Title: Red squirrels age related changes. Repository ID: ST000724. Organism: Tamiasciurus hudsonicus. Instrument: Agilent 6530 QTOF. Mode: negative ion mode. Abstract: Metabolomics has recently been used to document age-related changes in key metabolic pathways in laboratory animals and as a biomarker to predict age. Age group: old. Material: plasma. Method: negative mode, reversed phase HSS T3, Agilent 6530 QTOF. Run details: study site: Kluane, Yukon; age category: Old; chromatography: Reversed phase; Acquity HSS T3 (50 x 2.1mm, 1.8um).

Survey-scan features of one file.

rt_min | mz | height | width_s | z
0.51 | 160.841 | 1.1e4 | 4 | -
0.51 | 158.978 | 1.5e4 | 3 | 1
0.55 | 316.948 | 1.9e5 | 3 | 1
0.55 | 452.923 | 1.6e5 | 3 | 1
0.55 | 588.898 | 1.5e5 | 3 | 1
0.55 | 520.911 | 1.5e5 | 3 | 1
0.55 | 384.935 | 1.4e5 | 3 | 1
0.55 | 656.886 | 9.9e4 | 3 | 1
0.55 | 724.873 | 9.1e4 | 3 | 1
0.55 | 792.860 | 7.6e4 | 3 | -
0.55 | 860.848 | 5.5e4 | 3 | -
0.55 | 604.871 | 1.9e4 | 3 | -
0.55 | 672.859 | 1.6e4 | 3 | -
0.55 | 740.845 | 1.4e4 | 3 | -
0.56 | 112.986 | 3.2e5 | 3 | 1
0.56 | 248.960 | 2.0e5 | 3 | 1
0.56 | 180.972 | 6.7e4 | 4 | -
0.56 | 536.884 | 1.5e4 | 3 | -
0.56 | 468.896 | 1.2e4 | 3 | -
0.57 | 306.919 | 6.3e4 | 2 | -
0.57 | 238.931 | 5.6e4 | 2 | -
0.57 | 374.906 | 4.3e4 | 3 | -
0.57 | 308.916 | 2.0e4 | 3 | -
0.57 | 646.856 | 1.9e4 | 2 | -
0.57 | 240.929 | 1.8e4 | 2 | -
0.57 | 376.903 | 1.5e4 | 2 | -
0.58 | 102.957 | 6.5e4 | 3 | -
0.58 | 296.890 | 4.3e4 | 2 | -
0.58 | 228.902 | 2.9e4 | 2 | -
0.58 | 298.887 | 2.8e4 | 2 | -
0.58 | 104.954 | 2.0e4 | 3 | -
0.58 | 230.900 | 1.9e4 | 2 | -
0.58 | 354.849 | 1.6e4 | 2 | -
0.58 | 356.846 | 1.6e4 | 2 | -
0.58 | 422.835 | 1.1e4 | 2 | -
0.59 | 286.861 | 3.4e4 | 2 | -
0.59 | 288.858 | 3.3e4 | 2 | -
0.59 | 220.871 | 1.5e4 | 3 | -
0.59 | 346.818 | 1.4e4 | 2 | -
0.59 | 290.856 | 1.1e4 | 2 | -
0.60 | 278.830 | 3.3e4 | 3 | -
0.60 | 276.833 | 2.7e4 | 3 | -
0.60 | 280.827 | 1.5e4 | 3 | -
0.60 | 218.874 | 1.5e4 | 3 | -
0.60 | 154.062 | 1.4e4 | 3 | -
0.60 | 336.789 | 1.3e4 | 3 | -
0.61 | 179.056 | 5.3e4 | 7 | -
0.61 | 225.061 | 2.3e4 | 3 | -
0.61 | 89.025 | 1.1e4 | 6 | -
0.62 | 92.929 | 7.5e4 | 5 | -
0.62 | 268.802 | 7.4e4 | 5 | -
0.62 | 94.926 | 4.7e4 | 5 | -
0.62 | 270.798 | 4.4e4 | 3 | -
0.62 | 266.805 | 4.4e4 | 5 | -
0.62 | 152.884 | 4.1e4 | 6 | -
0.62 | 326.761 | 2.8e4 | 4 | -
0.62 | 208.846 | 2.5e4 | 5 | -
0.62 | 328.757 | 2.2e4 | 4 | -
0.62 | 560.593 | 2.1e4 | 4 | -
0.62 | 444.675 | 2.0e4 | 4 | -
0.62 | 502.634 | 2.0e4 | 4 | -
0.62 | 442.676 | 1.9e4 | 3 | -
0.62 | 562.590 | 1.8e4 | 4 | -
0.62 | 386.717 | 1.7e4 | 5 | -
0.62 | 384.719 | 1.7e4 | 4 | -
0.62 | 500.636 | 1.6e4 | 4 | -
0.62 | 504.630 | 1.5e4 | 3 | -
0.62 | 558.595 | 1.5e4 | 3 | -
0.62 | 446.673 | 1.4e4 | 5 | -
0.62 | 272.795 | 1.4e4 | 3 | -
0.62 | 324.764 | 1.3e4 | 4 | -
0.63 | 61.990 | 1.8e5 | 3 | -
0.63 | 145.061 | 5.6e4 | 5 | -
0.63 | 150.887 | 3.8e4 | 6 | -
0.63 | 210.842 | 3.0e4 | 5 | -
0.63 | 119.947 | 1.5e4 | 3 | -
0.63 | 212.839 | 1.4e4 | 5 | -
0.63 | 154.881 | 1.2e4 | 6 | -
0.63 | 118.051 | 1.1e4 | 3 | -
0.64 | 215.033 | 2.4e6 | 4 | 1
0.64 | 219.042 | 3.8e4 | 3 | -
0.64 | 367.104 | 2.6e4 | 3 | -
0.64 | 260.981 | 1.2e4 | 5 | -
0.64 | 210.064 | 1.0e4 | 3 | -
0.65 | 174.090 | 2.7e4 | 4 | -
0.65 | 315.092 | 1.7e4 | 4 | -
0.65 | 163.023 | 1.1e4 | 4 | -
0.66 | 157.037 | 5.3e4 | 3 | -
0.66 | 135.030 | 2.5e5 | 4 | 1
0.66 | 158.045 | 4.7e4 | 4 | -
0.66 | 955.970 | 1.2e4 | 9 | -
0.66 | 130.062 | 1.1e4 | 3 | -
0.67 | 377.086 | 5.2e4 | 4 | 1
0.67 | 256.059 | 2.3e4 | 4 | -
0.67 | 435.045 | 1.2e4 | 4 | 1
0.67 | 229.048 | 1.1e4 | 4 | -
0.69 | 133.014 | 8.1e4 | 3 | 1
0.69 | 199.037 | 2.6e4 | 3 | 1
0.69 | 254.982 | 2.2e4 | 3 | -
0.69 | 173.093 | 1.7e4 | 3 | -
0.69 | 149.045 | 1.6e4 | 3 | -
0.69 | 119.035 | 1.1e4 | 13 | -
0.69 | 264.058 | 1.1e4 | 3 | -
0.70 | 197.808 | 5.6e4 | 7 | 1
0.70 | 195.811 | 4.6e4 | 7 | 1
0.70 | 144.030 | 2.1e4 | 4 | -
0.71 | 105.020 | 1.8e4 | 5 | 1
0.71 | 145.014 | 1.3e5 | 3 | -
0.72 | 101.025 | 2.1e4 | 4 | 1
0.72 | 202.973 | 2.0e4 | 3 | -
0.72 | 279.039 | 1.8e4 | 7 | 1
0.72 | 224.955 | 1.6e4 | 3 | -
0.72 | 306.058 | 1.4e4 | 4 | -
0.72 | 146.966 | 1.2e4 | 4 | -
0.74 | 175.025 | 1.2e4 | 3 | -
0.76 | 191.020 | 6.6e4 | 4 | 1
0.86 | 146.983 | 3.5e4 | 10 | 1
0.86 | 173.009 | 1.0e4 | 6 | -
0.87 | 125.001 | 2.3e4 | 11 | -
0.88 | 201.038 | 9.4e4 | 12 | 1
0.88 | 89.111 | 3.7e4 | 2 | -
0.88 | 187.042 | 3.1e4 | 10 | 1
0.88 | 269.087 | 3.0e4 | 11 | 1
0.88 | 208.974 | 1.4e4 | 10 | -
0.92 | 128.036 | 2.3e5 | 5 | 1
0.92 | 240.049 | 2.0e4 | 5 | 1
0.93 | 145.015 | 5.0e4 | 6 | -
0.93 | 101.025 | 1.0e4 | 6 | -
0.94 | 243.062 | 1.2e4 | 5 | 1
0.94 | 157.014 | 1.2e4 | 7 | -
0.99 | 89.025 | 7.5e5 | 10 | 1
0.99 | 179.056 | 5.7e4 | 10 | -
0.99 | 159.030 | 3.5e4 | 5 | -
1.01 | 225.061 | 1.3e4 | 10 | 1
1.01 | 147.027 | 1.2e4 | 7 | -
1.02 | 189.040 | 2.2e4 | 5 | -
1.04 | 209.009 | 3.1e4 | 3 | 1
1.04 | 115.004 | 1.9e4 | 4 | 1
1.05 | 191.020 | 5.4e4 | 6 | 1
1.09 | 135.030 | 6.1e4 | 11 | 1
1.21 | 128.035 | 9.4e4 | 7 | 1
1.23 | 159.029 | 2.0e4 | 6 | -
1.29 | 151.026 | 5.1e4 | 7 | 1
1.34 | 180.066 | 1.1e5 | 5 | 1
1.34 | 117.019 | 7.1e4 | 6 | 1
1.34 | 424.136 | 1.6e4 | 4 | 1
1.34 | 383.122 | 1.2e4 | 4 | 1
1.35 | 279.039 | 8.7e4 | 7 | 1
1.35 | 248.053 | 1.2e4 | 7 | 1
1.36 | 209.012 | 2.2e4 | 6 | 1
1.38 | 289.067 | 1.3e4 | 5 | 1
1.39 | 243.062 | 1.6e4 | 7 | 1
1.41 | 189.040 | 1.3e4 | 7 | 1
1.46 | 171.027 | 1.5e4 | 15 | -
1.50 | 160.841 | 1.3e4 | 65 | -
1.52 | 161.045 | 2.4e4 | 12 | -
1.53 | 215.036 | 1.4e4 | 11 | -
1.54 | 103.040 | 3.1e4 | 9 | 1
1.54 | 229.069 | 1.3e4 | 10 | 1
1.54 | 162.838 | 1.2e4 | 65 | -
1.57 | 174.112 | 1.8e4 | 6 | 1
1.61 | 130.087 | 8.8e4 | 10 | 1
1.61 | 198.074 | 1.3e4 | 7 | -
1.62 | 207.087 | 4.8e4 | 5 | 1
1.63 | 263.044 | 1.1e4 | 12 | 1
1.71 | 129.060 | 7.5e4 | 10 | -
1.86 | 303.050 | 6.0e4 | 6 | 1
1.87 | 267.074 | 3.5e5 | 6 | 1
1.87 | 535.155 | 6.9e4 | 4 | 1
1.87 | 335.061 | 2.3e4 | 8 | 1
1.87 | 557.137 | 1.8e4 | 4 | 1
1.87 | 325.032 | 1.1e4 | 9 | 1
1.87 | 365.041 | 1.1e4 | 8 | 1
1.89 | 129.019 | 1.6e4 | 6 | 1
2.12 | 131.035 | 1.3e4 | 9 | 1
2.35 | 115.040 | 8.5e4 | 12 | -
2.56 | 232.059 | 2.1e4 | 9 | 1
2.57 | 188.986 | 3.4e5 | 7 | 1
2.57 | 164.071 | 1.9e5 | 7 | 1
2.59 | 117.055 | 1.5e4 | 7 | 1
2.89 | 136.991 | 2.9e4 | 7 | 1
3.08 | 117.056 | 2.2e4 | 7 | 1
3.13 | 172.991 | 1.7e4 | 7 | 1
3.37 | 218.103 | 5.0e4 | 8 | 1
3.60 | 117.056 | 9.0e4 | 6 | 1
3.67 | 145.051 | 2.9e5 | 7 | 1
3.67 | 239.059 | 2.6e4 | 6 | 1
3.67 | 411.163 | 1.3e4 | 5 | 1
3.67 | 371.123 | 1.2e4 | 7 | 1
3.68 | 203.083 | 3.3e5 | 6 | 1
3.68 | 407.173 | 8.1e4 | 5 | 1
3.68 | 429.155 | 2.6e4 | 6 | 1
3.69 | 261.041 | 1.4e4 | 8 | -
3.70 | 271.070 | 1.5e4 | 10 | 1
3.92 | 181.050 | 4.4e4 | 7 | 1
3.95 | 254.081 | 3.5e4 | 5 | 1
3.95 | 218.105 | 2.5e4 | 4 | 1
4.09 | 307.043 | 1.9e4 | 10 | 1
4.10 | 285.062 | 2.5e5 | 9 | 1
4.10 | 571.131 | 2.3e4 | 4 | 1
4.30 | 258.992 | 1.1e5 | 16 | 1
4.47 | 197.043 | 1.2e4 | 9 | -
4.48 | 129.056 | 2.4e5 | 9 | 1
4.73 | 242.997 | 4.2e4 | 13 | 1
4.88 | 197.043 | 1.5e4 | 10 | -
4.89 | 129.056 | 3.4e5 | 8 | 1
4.92 | 178.051 | 1.7e5 | 6 | 1
5.17 | 137.024 | 1.1e4 | 5 | 1
5.25 | 273.007 | 5.1e4 | 11 | 1
5.46 | 137.037 | 3.1e4 | 5 | 1
5.46 | 205.025 | 1.9e4 | 6 | 1
5.46 | 194.996 | 1.1e4 | 5 | 1
5.65 | 274.039 | 1.3e4 | 7 | 1
5.66 | 131.071 | 5.3e4 | 5 | 1
5.76 | 212.979 | 4.8e4 | 15 | 1
5.76 | 168.989 | 3.2e4 | 15 | -
5.76 | 192.066 | 3.0e4 | 5 | 1
5.87 | 159.066 | 1.4e4 | 5 | 1
5.89 | 165.019 | 6.3e4 | 7 | 1
6.49 | 361.129 | 2.4e4 | 5 | 1
6.56 | 131.071 | 1.6e4 | 5 | 1
6.67 | 165.055 | 5.0e4 | 5 | 1
6.74 | 345.135 | 3.0e4 | 5 | 1
7.24 | 165.055 | 1.1e4 | 6 | 1
7.34 | 172.098 | 1.5e4 | 5 | 1
7.55 | 345.135 | 7.3e4 | 4 | 1
7.65 | 165.032 | 1.3e4 | 6 | 1
7.67 | 217.108 | 1.5e4 | 5 | 1
7.88 | 206.082 | 1.4e4 | 5 | -
8.03 | 112.986 | 1.5e4 | 295 | -
8.09 | 196.025 | 1.3e4 | 6 | -
8.11 | 245.093 | 1.4e4 | 5 | 1
8.41 | 137.024 | 1.7e4 | 7 | -
8.45 | 173.082 | 4.2e4 | 5 | 1
8.65 | 691.279 | 2.2e6 | 5 | 1
8.65 | 345.135 | 1.5e6 | 6 | 1
8.65 | 713.260 | 2.1e5 | 6 | 1
8.65 | 691.504 | 1.7e5 | 4 | -
8.65 | 381.112 | 1.3e5 | 7 | 1
8.68 | 505.976 | 1.4e4 | 7 | -
8.68 | 507.974 | 1.3e4 | 7 | -
8.69 | 816.141 | 1.3e4 | 7 | -
8.70 | 413.122 | 3.7e4 | 9 | -
8.71 | 403.093 | 1.1e4 | 6 | 1
8.81 | 311.092 | 3.2e4 | 5 | 1
8.92 | 343.086 | 1.5e4 | 7 | 1
8.93 | 343.085 | 1.4e4 | 5 | 1
9.07 | 347.151 | 2.4e5 | 5 | 1
9.07 | 695.308 | 3.7e4 | 3 | 1
9.07 | 383.127 | 3.0e4 | 5 | 1
9.07 | 415.137 | 1.8e4 | 5 | 1
9.56 | 309.077 | 1.1e4 | 6 | 1
10.32 | 145.087 | 1.7e4 | 6 | 1
10.67 | 179.035 | 5.2e4 | 6 | 1
10.71 | 473.146 | 1.9e4 | 5 | 1
10.95 | 209.079 | 2.0e4 | 6 | 1
10.95 | 187.098 | 2.7e5 | 5 | 1
11.24 | 203.128 | 1.5e4 | 5 | 1
11.64 | 198.113 | 1.1e5 | 5 | 1
11.92 | 159.102 | 1.8e4 | 5 | 1
12.01 | 273.170 | 1.2e4 | 5 | 1
12.28 | 157.087 | 1.3e4 | 8 | 1
12.45 | 413.182 | 1.6e4 | 5 | 1
13.11 | 511.255 | 1.1e4 | 5 | 1
13.17 | 201.113 | 1.2e4 | 5 | 1
13.18 | 209.095 | 1.7e4 | 8 | 1
13.28 | 159.102 | 2.3e4 | 6 | 1
13.61 | 261.113 | 5.8e4 | 5 | 1
13.66 | 173.118 | 1.5e4 | 5 | 1
13.82 | 193.090 | 1.6e4 | 13 | 1
14.03 | 407.208 | 1.0e5 | 5 | 1
14.03 | 397.179 | 5.7e4 | 6 | 1
14.12 | 493.245 | 3.4e4 | 5 | 1
14.13 | 212.129 | 3.0e4 | 5 | 1
14.15 | 157.087 | 1.1e4 | 5 | 1
14.36 | 411.185 | 1.4e4 | 10 | 1
15.09 | 215.129 | 1.5e4 | 5 | 1
15.22 | 229.145 | 1.1e5 | 5 | 1
15.22 | 297.132 | 1.2e4 | 5 | 1
15.74 | 514.285 | 1.3e4 | 7 | 1
15.92 | 253.144 | 1.4e4 | 5 | 1
15.99 | 242.176 | 1.2e4 | 5 | 1
16.04 | 307.061 | 9.8e4 | 23 | 1
16.06 | 185.118 | 1.6e5 | 5 | 1
16.06 | 253.107 | 1.1e4 | 6 | 1
16.53 | 187.134 | 1.2e4 | 5 | 1
16.57 | 275.167 | 1.4e4 | 4 | 1
16.70 | 299.186 | 2.3e4 | 4 | 1
16.75 | 239.129 | 1.5e4 | 5 | 1
16.77 | 323.186 | 1.2e4 | 4 | 1
16.88 | 255.160 | 1.3e4 | 5 | 1
16.95 | 329.233 | 4.2e4 | 5 | 1
17.00 | 343.177 | 5.9e4 | 5 | 1
17.12 | 185.118 | 1.6e4 | 8 | 1
17.12 | 285.206 | 1.6e4 | 4 | 1
17.23 | 301.202 | 1.0e5 | 5 | 1
17.23 | 323.184 | 1.2e4 | 5 | 1
17.43 | 359.171 | 1.8e4 | 10 | 1
17.49 | 187.134 | 1.4e5 | 5 | 1
17.53 | 194.082 | 5.3e4 | 6 | 1
17.58 | 293.176 | 1.4e4 | 5 | 1
17.63 | 287.223 | 1.7e5 | 4 | 1
17.63 | 355.211 | 1.1e4 | 5 | 1
17.74 | 495.260 | 2.0e4 | 5 | 1
17.93 | 594.306 | 3.9e4 | 5 | 1
18.03 | 541.338 | 1.4e4 | 4 | 1
18.08 | 594.306 | 4.0e4 | 5 | 1
18.16 | 596.321 | 1.6e4 | 6 | 1
18.29 | 213.149 | 1.9e4 | 5 | 1
18.34 | 381.228 | 1.2e4 | 5 | 1
18.35 | 335.223 | 1.9e4 | 5 | 1
18.49 | 477.250 | 1.3e4 | 5 | 1
18.54 | 582.272 | 3.0e4 | 10 | 1
18.55 | 514.286 | 8.2e5 | 8 | 1
18.55 | 325.148 | 1.2e4 | 5 | 1
18.69 | 215.165 | 1.3e4 | 5 | 1
18.86 | 343.249 | 1.0e4 | 7 | 1
19.02 | 423.167 | 1.3e4 | 5 | 1
19.08 | 541.339 | 3.1e4 | 4 | 1
19.27 | 329.233 | 1.6e4 | 5 | 1
19.29 | 371.208 | 2.0e4 | 5 | 1
19.39 | 416.302 | 2.0e4 | 5 | 1
19.46 | 315.196 | 1.8e4 | 5 | 1
19.59 | 335.222 | 2.6e4 | 5 | 1
19.68 | 578.310 | 1.2e4 | 5 | 1
19.69 | 525.344 | 1.2e5 | 4 | 1
19.69 | 515.315 | 2.8e4 | 5 | 1
19.72 | 311.222 | 1.6e4 | 5 | 1
19.73 | 309.207 | 2.0e4 | 10 | 1
19.80 | 411.202 | 3.3e4 | 5 | 1
19.86 | 239.165 | 2.3e4 | 5 | 1
19.87 | 578.310 | 1.4e4 | 7 | 1
19.99 | 580.326 | 1.3e4 | 4 | 1
20.02 | 995.662 | 4.4e4 | 4 | 1
20.03 | 525.345 | 7.3e5 | 5 | 1
20.03 | 515.316 | 1.5e5 | 5 | 1
20.14 | 309.208 | 1.2e5 | 4 | 1
20.17 | 498.290 | 8.0e4 | 10 | 1
20.20 | 257.176 | 2.8e4 | 4 | 1
20.23 | 335.223 | 1.7e4 | 5 | 1
20.23 | 345.184 | 1.1e4 | 4 | 1
20.24 | 311.223 | 5.4e4 | 5 | 1
20.39 | 313.238 | 4.9e4 | 4 | 1
20.42 | 385.223 | 8.4e4 | 5 | 1
20.54 | 397.224 | 1.3e5 | 5 | 1
20.55 | 311.222 | 1.3e4 | 5 | 1
20.59 | 498.290 | 1.5e4 | 11 | -
20.59 | 407.280 | 1.2e4 | 5 | 1
20.61 | 317.212 | 2.2e4 | 5 | 1
20.68 | 335.223 | 4.2e4 | 5 | 1
20.76 | 309.207 | 1.8e4 | 8 | 1
20.80 | 373.223 | 1.4e4 | 5 | 1
20.84 | 349.238 | 1.5e4 | 5 | 1
20.88 | 315.254 | 7.6e4 | 4 | 1
20.88 | 389.218 | 1.2e4 | 9 | 1
20.94 | 493.281 | 1.6e4 | 6 | 1
20.96 | 445.296 | 1.2e4 | 4 | 1
21.12 | 112.986 | 2.1e4 | 791 | -
21.16 | 293.212 | 2.4e4 | 4 | 1
21.17 | 399.238 | 3.1e4 | 4 | 1
21.21 | 317.212 | 4.5e4 | 4 | 1
21.22 | 250.145 | 1.2e4 | 4 | 1
21.23 | 309.207 | 3.5e4 | 4 | 1
21.29 | 315.254 | 6.6e4 | 4 | 1
21.30 | 285.207 | 5.0e4 | 4 | 1
21.31 | 293.212 | 3.4e4 | 4 | 1
21.35 | 333.136 | 1.5e4 | 18 | 1
21.37 | 265.149 | 4.7e5 | 17 | 1
21.54 | 271.228 | 2.4e4 | 4 | 1
21.55 | 469.365 | 1.4e4 | 3 | 1
21.55 | 315.197 | 3.1e4 | 4 | 1
21.55 | 753.407 | 2.4e4 | 7 | 1
21.56 | 376.201 | 2.4e4 | 6 | 2
21.57 | 311.222 | 2.2e4 | 4 | 1
21.59 | 524.300 | 1.7e4 | 4 | 1
21.59 | 363.216 | 1.4e4 | 4 | 1
21.59 | 243.196 | 1.2e4 | 4 | 1
21.60 | 295.228 | 2.1e5 | 4 | 1
21.60 | 331.205 | 1.9e4 | 4 | 1
21.60 | 293.212 | 7.8e4 | 7 | 1
21.63 | 555.427 | 2.1e4 | 4 | 1
21.65 | 512.300 | 7.3e4 | 3 | 1
21.65 | 502.271 | 1.4e4 | 4 | 1
21.69 | 349.236 | 1.1e4 | 4 | 1
21.71 | 311.223 | 2.4e5 | 3 | 1
21.71 | 562.316 | 1.9e5 | 4 | 1
21.71 | 552.286 | 3.2e4 | 4 | 1
21.71 | 828.539 | 2.0e4 | 4 | 1
21.71 | 333.204 | 2.0e4 | 4 | 1
21.71 | 630.302 | 1.0e4 | 4 | 1
21.73 | 277.145 | 1.0e5 | 3 | 1
21.73 | 538.315 | 2.3e4 | 4 | 1
21.73 | 345.132 | 1.4e4 | 3 | 1
21.75 | 474.263 | 3.8e4 | 3 | 1
21.75 | 297.153 | 1.6e4 | 20 | -
21.75 | 223.170 | 1.2e4 | 4 | 1
21.77 | 100.934 | 2.3e4 | 38 | -
21.79 | 295.228 | 6.7e4 | 4 | 1
21.80 | 391.286 | 2.6e4 | 4 | 1
21.83 | 378.243 | 3.4e4 | 3 | 1
